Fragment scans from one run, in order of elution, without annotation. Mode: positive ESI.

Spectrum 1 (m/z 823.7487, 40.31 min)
  peak_mz INTENSITY
 184.0211        67
 522.4750        45
 523.5161        84
 524.5810        41
 549.6130        40
 550.6220        77
 551.5250       100
 552.5400        81
 577.4590        34
 640.5660        35

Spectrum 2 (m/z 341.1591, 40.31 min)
  peak_mz INTENSITY
  54.9720        17
  56.9140        16
  66.9680         6
  71.0610         7
  73.0960       100
  91.0331        76
  95.1330         9
  99.0100        94
 123.0331         6
 324.9830        36

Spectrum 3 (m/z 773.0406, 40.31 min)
  peak_mz INTENSITY
 184.1630       100
 221.0641        70
 224.9820        82
 239.1800        76
 240.0450        64
 295.0000        66
 296.1160        50
 299.0840        72
 603.0530        70
 712.9720        69

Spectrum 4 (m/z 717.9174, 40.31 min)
  peak_mz INTENSITY
 183.9590        55
 386.7430        90
 427.7540        51
 428.8680        50
 470.9020       100
 485.7440        62
 512.8361        70
 513.1800        48
 580.9920        61
 717.9130        56

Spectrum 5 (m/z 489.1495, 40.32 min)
  peak_mz INTENSITY
  91.0630        27
  95.0890        16
 105.0040       100
 123.0101        61
 360.7830        17
 376.9120        17
 377.2460        19
 411.1010        71
 418.9861        83
 471.3440        25

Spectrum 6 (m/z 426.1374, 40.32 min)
  peak_mz INTENSITY
  85.1061         5
 101.0690        13
 228.9460        68
 270.9350        38
 349.0260        13
 355.8521       100
 370.0380         6
 383.4451         8
 383.8650        14
 384.3500         5

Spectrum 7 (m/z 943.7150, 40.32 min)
  peak_mz INTENSITY
 104.1390       100
 106.9050        55
 108.9820        69
 131.0161        65
 171.1050        73
 300.3330        51
 597.6960        59
 622.4241        73
 734.9510        50
 927.9611        69

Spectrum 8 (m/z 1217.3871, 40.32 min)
  peak_mz INTENSITY
 148.9921        39
 167.0260        40
 221.0870        90
 222.0620        24
 225.0590        69
 226.0071        23
 239.0910       100
 295.0981        47
 298.9060        55
 299.2510        57

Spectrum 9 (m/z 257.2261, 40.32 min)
  peak_mz INTENSITY
  56.9551       100
  69.0610        36
  71.0540        51
  95.0620        41
 159.0801        31
 172.9780        33
 183.1551        41
 187.1800        34
 201.0970        43
 215.0500        38

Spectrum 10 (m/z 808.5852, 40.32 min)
  peak_mz INTENSITY
  86.0511         7
 146.9671         6
 184.0331       100
 625.5640        14
 749.5580         7

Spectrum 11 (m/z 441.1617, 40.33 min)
  peak_mz INTENSITY
  99.1320       100
 158.9560         4
 352.0580        37
 356.8300        10
 370.7630         6
 381.2780         7

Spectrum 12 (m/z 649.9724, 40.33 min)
  peak_mz INTENSITY
 353.6741        15
 357.7541        25
 397.7400        21
 424.0310        26
 441.8200        25
 465.8590        35
 507.8370        32
 522.7491        55
 523.1551        17
 549.9410       100

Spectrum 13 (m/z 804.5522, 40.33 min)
  peak_mz INTENSITY
 146.9891        21
 184.0490        20
 495.2661        19
 522.3850        12
 551.3150        17
 599.4880        12
 607.3990        17
 621.5731       100
 745.2661        21
 745.5970        23

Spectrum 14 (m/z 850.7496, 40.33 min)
  peak_mz INTENSITY
  73.9500       100
 100.0450         8
 184.1111        75
 550.4480         6
 551.5270         6
 577.5831        10
 578.5001         7
 579.3701         7

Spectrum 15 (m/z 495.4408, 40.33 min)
  peak_mz INTENSITY
  57.0000        47
  71.0591        64
  81.0171        37
  85.0831        39
  95.1271        79
 109.0920        60
 123.0620        29
 211.2420        36
 383.2410        79
 439.2390       100

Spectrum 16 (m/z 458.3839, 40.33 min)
  peak_mz INTENSITY
  88.0041        24
 109.0620        19
 127.1470       100
 139.0390        10
 153.0930        15
 181.0710        34
 185.1071        12
 199.1620        18
 203.0850        39
 308.2860        42

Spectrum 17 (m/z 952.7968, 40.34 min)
  peak_mz INTENSITY
  86.0620        60
 298.9710        66
 560.1310        67
 575.4900        60
 626.6280        52
 723.7380        60
 782.6040       100
 867.6450        46
 902.8760        81
 934.7881        84

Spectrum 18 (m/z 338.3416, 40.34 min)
  peak_mz INTENSITY
  56.9310        91
  83.0190        35
 100.1400       100
 182.1640        57
 209.1060        40
 210.1350        88
 213.0721        61
 227.1240        66
 249.0800        52
 276.9630        41

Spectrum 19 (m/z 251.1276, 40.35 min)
  peak_mz INTENSITY
  56.9871        13
  58.9831       100
  95.0330        11
  99.0200        27
 109.1041         5
 120.0770         9
 121.0630         6
 148.9770        25
 153.0440         9
 233.1280        15

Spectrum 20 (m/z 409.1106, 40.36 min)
  peak_mz INTENSITY
  57.0010         9
  70.9870         5
  85.0521         6
  97.0491         8
 229.0040       100
 231.0670         6
 270.9900        57
 348.9730         6
 352.6610         7
 353.1930         5

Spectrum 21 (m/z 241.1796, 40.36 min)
  peak_mz INTENSITY
  54.9760        83
  56.9030       100
  69.0670        70
  70.9990        41
  83.0990        73
  97.0870        73
 105.0380        64
 109.0611        50
 185.0920        40
 222.9830        54

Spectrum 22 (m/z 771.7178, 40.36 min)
  peak_mz INTENSITY
 183.9510       100
 184.9510         8
 496.4261        12
 497.1760         5
 498.4830        20
 498.8910         8
 524.5150         9
 525.5040        24
 526.4600        16
 554.5720         9

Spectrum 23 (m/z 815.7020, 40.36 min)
  peak_mz INTENSITY
  86.0590         5
 184.0811       100
 184.8770        10
 185.2000        12
 186.1290        10
 510.8600         4
 553.0100         5
 758.4970         5

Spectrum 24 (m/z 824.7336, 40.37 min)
  peak_mz INTENSITY
  74.0361        43
 184.1700       100
 523.5781        22
 549.6080        17
 550.5270        22
 551.5211        42
 552.5250        32
 553.4451        20
 579.6451        13
 765.5811        22

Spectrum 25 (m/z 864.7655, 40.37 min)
  peak_mz INTENSITY
  88.0930       100
 109.0310         8
 184.1060        30
 225.1301         8
 549.4730        22
 577.2841        40
 577.5960        52
 577.9320        15
 604.4661        15
 605.3561         8

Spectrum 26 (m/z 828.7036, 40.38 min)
  peak_mz INTENSITY
  86.0950        14
 147.0021        10
 184.0531       100
 185.0330         7
 545.3401        11
 551.5010         7
 623.5421        14
 645.2170         9
 645.5530        47
 769.6590         7

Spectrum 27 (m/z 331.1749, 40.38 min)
  peak_mz INTENSITY
  56.9250        14
  81.0571         9
  83.0790         6
  90.9841         8
  91.9960         6
  98.9761       100
 108.0650         8
 133.0670         6
 149.0230        12
 271.1331         7

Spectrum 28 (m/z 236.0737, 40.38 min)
  peak_mz INTENSITY
  56.0241         9
  57.0100        32
  57.9840        14
  77.0510        12
  94.9970        42
 104.0421        12
 141.0020        45
 178.9740         8
 180.0240        35
 219.0150       100

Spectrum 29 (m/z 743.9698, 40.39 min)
  peak_mz INTENSITY
 184.1130        20
 412.8110        33
 427.8620        25
 454.7950        42
 469.9020        50
 496.8200        28
 511.8890        86
 538.8940        85
 578.9360        19
 620.8720       100

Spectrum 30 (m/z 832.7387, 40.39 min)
  peak_mz INTENSITY
 146.9211        12
 184.0741       100
 533.5071        10
 535.5421        17
 537.5110        22
 559.4891        16
 575.5480        36
 649.5601        74
 773.3571        14
 773.7030        19

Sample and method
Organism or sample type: Homo sapiens
Acquired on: Orbitrap Eclipse
Study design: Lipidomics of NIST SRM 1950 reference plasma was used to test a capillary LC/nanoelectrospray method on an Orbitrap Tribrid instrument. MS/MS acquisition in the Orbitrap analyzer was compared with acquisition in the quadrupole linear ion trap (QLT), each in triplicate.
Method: MS/MS in quadrupole linear ion trap
Material: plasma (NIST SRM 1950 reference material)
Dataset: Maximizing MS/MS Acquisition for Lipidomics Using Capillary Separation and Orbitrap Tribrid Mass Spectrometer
